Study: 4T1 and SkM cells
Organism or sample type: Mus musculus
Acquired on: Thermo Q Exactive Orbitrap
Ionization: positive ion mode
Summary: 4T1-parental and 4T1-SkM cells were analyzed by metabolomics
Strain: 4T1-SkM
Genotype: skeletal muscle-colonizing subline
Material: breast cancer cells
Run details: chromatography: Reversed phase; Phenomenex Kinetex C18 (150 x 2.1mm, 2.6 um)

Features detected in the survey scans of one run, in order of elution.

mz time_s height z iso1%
211.940 264 4.3e4 - -
116.107 264 3.7e4 - -
115.050 264 3.5e4 - -
241.216 264 3.4e4 - -
123.117 264 3.2e4 - -
143.963 264 3.2e4 - -
132.978 264 9.7e4 - -
289.927 264 6.0e4 - -
191.956 264 4.3e4 - -
137.964 264 3.3e4 - -
354.284 264 3.1e4 - -
174.976 265 7.8e4 - -
190.979 265 5.0e4 - -
90.507 265 2.8e5 - -
608.088 265 8.9e4 - -
135.970 265 8.6e4 - -
106.539 265 4.1e4 - -
130.977 265 8.4e4 - -
157.122 265 4.8e4 - -
140.986 266 4.3e4 - -
417.846 266 3.7e4 - -
355.876 266 3.5e4 - -
255.944 266 2.8e4 - -
158.972 266 1.1e5 - -
127.979 266 8.6e4 - -
177.980 266 7.9e4 - -
100.014 266 7.7e4 - -
168.990 266 4.5e4 - -
175.957 266 4.1e4 - -
235.959 266 3.8e4 - -
129.091 266 3.0e4 - -
133.975 266 1.6e5 - -
145.990 266 3.6e4 - -
198.977 266 3.4e4 - -
258.885 266 3.3e4 - -
163.984 267 4.3e4 - -
104.532 267 3.4e4 - -
142.123 267 3.3e4 - -
151.937 267 9.1e4 - -
110.060 267 4.4e4 - -
89.002 267 4.2e4 - -
171.034 267 3.5e4 - -
68.993 268 2.3e5 - -
216.018 268 3.5e4 - -
103.956 268 3.3e4 - -
102.128 268 3.1e4 - -
118.942 268 7.5e4 - -
143.975 268 3.3e4 - -
100.112 268 2.5e4 - -
116.972 269 8.8e4 - -
145.929 269 3.3e4 - -
238.927 269 4.0e4 - -
211.940 269 4.0e4 - -
159.101 269 3.0e4 - -
271.226 269 2.7e4 - -
213.185 269 3.1e4 - -
119.523 269 2.6e4 - -
143.963 270 2.2e4 - -
68.993 271 2.4e5 - -
137.060 271 2.7e4 - -
161.970 271 1.1e5 - -
112.520 271 7.8e4 - -
99.515 271 3.5e4 - -
104.512 271 3.3e4 - -
157.028 271 3.0e4 - -
133.101 271 2.2e4 - -
235.959 271 3.6e4 - -
213.018 271 2.9e4 - -
235.169 271 2.1e4 - -
149.940 272 2.8e5 - -
183.985 272 1.3e5 - -
106.029 272 2.7e4 - -
143.975 272 3.5e4 - -
112.509 272 3.4e4 - -
101.984 272 2.8e4 - -
168.010 272 2.6e4 - -
106.023 272 2.5e4 - -
166.086 272 2.2e4 - -
173.985 272 5.2e4 - -
129.959 272 2.1e4 - -
115.964 273 4.0e5 - -
118.967 273 6.5e4 - -
109.515 273 6.3e4 - -
178.975 273 3.7e4 - -
122.060 273 3.5e4 - -
620.980 273 3.2e4 - -
190.003 273 2.9e4 - -
209.153 273 2.5e4 - -
90.948 273 1.4e5 - -
271.226 273 2.8e4 - -
100.033 274 2.1e5 - -
125.961 274 4.7e4 - -
163.940 274 3.9e4 - -
121.101 274 2.6e4 - -
115.964 274 3.3e5 - -
179.493 274 4.1e4 - -
113.035 274 4.1e4 - -
103.086 274 2.3e4 - -
118.028 274 2.4e4 - -
133.105 275 3.6e4 - -
